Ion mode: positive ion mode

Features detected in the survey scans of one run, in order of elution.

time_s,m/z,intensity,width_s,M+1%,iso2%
600,209.203,2.3e4,3,-,-
600,141.000,1.1e4,1,-,-
600,338.345,1.0e4,1,26,-
600,312.329,1.0e4,3,-,-
600,280.098,7.6e3,2,-,-
600,310.310,7.6e3,1,-,-
600,167.994,5.5e3,2,-,-
601,359.243,6.9e3,3,23,-
601,229.139,1.1e4,21,-,-
601,488.358,5.1e3,50,-,-
602,220.023,5.9e3,28,-,-
606,220.026,5.5e3,3,-,-
606,229.142,1.0e4,5,-,-
607,236.073,6.0e3,3,-,-
608,558.484,1.4e4,5,37,-
608,518.492,7.4e3,5,35,-
609,165.112,5.1e3,36,-,-
609,236.070,6.1e3,7,-,-
610,137.107,5.0e3,142,-,-
611,581.364,5.8e3,21,-,-
611,236.073,5.5e3,5,-,-
612,229.139,1.1e4,9,-,-
613,359.240,5.8e3,43,-,-
614,123.091,1.6e4,145,-,-
614,229.142,1.0e4,4,-,-
614,532.383,7.0e3,42,-,-
617,220.026,5.0e3,4,-,-
625,229.139,8.9e3,6,-,-
627,163.098,5.0e3,66,-,-
630,164.117,5.1e3,22,-,-
630,140.999,1.2e4,2,-,-
630,280.099,8.8e3,1,-,-
630,338.343,8.3e3,2,-,-
630,393.213,7.3e3,1,-,-
630,167.994,7.1e3,1,-,-
631,111.091,1.9e4,4,11,-
631,150.102,8.5e3,16,-,-
631,109.075,7.1e3,170,-,-
631,663.493,5.6e3,7,-,-
632,97.075,1.1e4,6,-,-
633,218.151,4.8e3,3,-,-
633,102.128,2.9e4,6,8,-
633,406.329,8.6e3,4,-,-
634,185.114,1.1e4,5,-,-
634,243.941,5.0e3,4,-,-
634,236.070,1.4e4,5,-,-
634,301.075,8.8e3,3,18,-
635,147.103,3.4e4,2,-,-
635,106.059,2.4e4,1,-,-
635,149.931,1.5e4,2,-,-
635,229.142,1.4e4,3,-,-
635,437.193,1.1e4,6,27,-
635,326.875,1.0e4,3,13,-
635,425.213,8.2e3,2,-,-
635,254.138,5.9e3,3,-,-
635,337.105,5.0e3,3,24,-
635,625.394,4.6e4,2,27,-
635,118.122,3.0e4,5,-,-
635,361.235,2.6e4,3,-,-
635,669.418,2.4e4,2,34,-
635,359.239,1.8e4,3,20,-
635,138.102,1.2e4,142,-,-
635,121.966,1.2e4,2,-,-
635,447.902,1.0e4,2,-,-
635,441.296,8.8e3,2,-,-
635,463.220,7.5e3,2,-,-
635,191.129,6.6e3,3,-,-
635,204.124,6.5e3,3,-,-
635,177.112,6.0e3,7,-,-
635,881.749,5.8e3,3,-,-
635,488.356,5.0e3,4,-,-
635,165.114,4.8e4,2,-,-
635,125.084,3.4e4,145,-,-
635,217.104,2.3e4,3,-,-
635,148.087,1.7e4,3,-,-
635,576.409,1.2e4,3,32,-
635,713.444,1.1e4,2,34,-
635,189.113,1.1e4,4,-,-
635,532.385,9.7e3,2,34,-
635,620.437,9.4e3,2,30,-
635,207.124,8.0e3,3,-,-
635,162.103,7.1e3,15,-,-
635,664.463,6.8e3,2,27,-
635,610.180,5.5e3,2,-,-
636,824.549,5.0e4,1,35,-
636,184.984,1.7e4,1,-,-
636,163.098,1.6e4,6,-,-
636,110.071,1.5e4,1,-,-
636,312.193,1.1e4,1,-,-
636,206.138,1.1e4,2,-,-
636,370.244,1.0e4,2,-,-
636,213.112,7.7e3,3,-,-
636,432.280,5.5e3,4,-,-
636,727.568,4.7e4,1,-,-
636,794.600,3.6e4,2,-,-
636,393.211,3.4e4,2,-,-
636,437.236,2.9e4,1,-,-
636,309.088,2.8e4,2,-,-
636,494.812,2.7e4,2,-,-
636,723.491,2.6e4,2,-,-
636,912.522,2.0e4,1,-,-
636,344.302,1.6e4,2,-,-
636,860.607,1.1e4,2,-,-
636,818.599,1.1e4,2,-,-
636,884.600,1.0e4,1,-,-
636,232.927,5.8e4,1,-,-
636,774.608,5.8e4,2,-,-
636,772.615,5.1e4,2,38,-
636,464.747,5.1e4,2,45,-
636,474.833,4.0e4,1,-,-
636,391.775,3.4e4,2,-,-
636,779.554,2.8e4,1,99,-
636,385.900,2.6e4,1,-,-
636,763.602,2.4e4,1,-,-
636,792.561,2.4e4,1,80,-
636,806.564,2.2e4,2,32,-
636,830.565,2.1e4,1,40,-
636,328.897,2.0e4,1,-,-
636,745.589,2.0e4,1,-,-
636,720.579,1.9e4,1,-,-
636,362.882,1.7e4,1,-,-
636,218.911,1.7e4,2,-,-
636,754.536,1.6e4,2,-,-
636,477.758,1.6e4,2,-,-
636,732.555,1.5e4,1,-,-
636,832.577,1.5e4,2,-,-
636,870.541,1.5e4,1,-,-
636,405.786,1.5e4,2,-,-
636,223.990,1.4e4,3,-,-
636,505.352,1.3e4,2,-,-
636,529.729,1.0e4,2,-,-
636,736.584,1.0e4,2,-,-
636,822.637,9.5e3,2,-,-
636,346.258,9.2e3,2,-,-
636,502.293,5.8e3,2,-,-
636,878.701,5.8e3,1,-,-
636,974.485,5.3e3,1,-,-
636,813.681,5.5e4,2,-,-
636,504.343,5.2e4,2,-,-
636,100.957,3.5e4,2,-,-
636,413.784,3.5e4,2,53,-
636,506.356,3.4e4,2,23,-
636,844.541,3.3e4,2,60,-
636,372.270,3.1e4,3,40,-
636,321.209,3.1e4,2,-,-
636,577.519,2.5e4,3,42,-
636,184.072,2.5e4,2,-,-
636,386.762,2.3e4,2,41,-
636,362.235,2.2e4,2,-,-
636,426.318,2.2e4,2,45,-
636,143.980,2.1e4,2,-,-
636,242.913,1.7e4,3,-,-
636,815.693,1.6e4,2,-,-
636,838.618,1.6e4,2,-,-
636,240.965,1.5e4,1,-,-
636,425.784,1.4e4,2,-,-
636,702.541,1.4e4,2,-,-
636,378.751,1.3e4,2,50,-
636,408.773,1.3e4,2,-,-
636,406.787,1.2e4,1,-,-
636,490.810,1.2e4,2,-,-
636,265.900,1.2e4,2,-,-
636,456.757,1.2e4,2,-,-
636,404.785,1.2e4,2,-,-
636,398.763,1.1e4,2,-,-
636,425.311,1.1e4,2,-,-
636,473.735,9.4e3,1,-,-
636,173.928,9.3e3,6,-,-
636,294.833,9.1e3,2,-,-
636,925.506,8.6e3,2,-,-
636,319.194,7.9e3,2,-,-
636,730.579,7.8e3,2,-,-
636,451.747,7.5e3,2,-,-
636,360.845,7.3e3,2,-,-
636,424.775,7.3e3,1,-,-
636,457.757,7.2e3,1,-,-
636,370.754,7.0e3,2,-,-
636,380.270,6.9e3,1,-,-
636,752.532,6.7e3,2,-,-
636,802.676,6.0e3,1,-,-
636,295.174,5.6e3,2,-,-
637,392.772,3.9e4,2,-,-
637,247.891,3.7e4,3,-,-
637,603.534,2.5e4,2,42,-
637,219.896,2.3e4,1,-,-
637,605.547,1.8e4,2,-,-
637,167.987,1.6e4,3,-,-
637,407.759,1.4e4,3,-,-
637,463.257,1.2e4,3,-,-
637,395.757,7.9e3,2,-,-
637,401.273,7.6e3,2,-,-
637,599.502,6.9e3,3,48,-
637,601.518,6.5e3,3,-,-
637,337.190,6.1e3,3,-,-
637,451.259,5.4e3,2,-,-
637,491.221,5.3e3,3,-,-
637,383.758,5.0e3,2,-,-
637,132.901,4.8e3,3,-,-
637,163.990,3.1e4,2,-,-
637,112.978,2.4e4,3,-,-
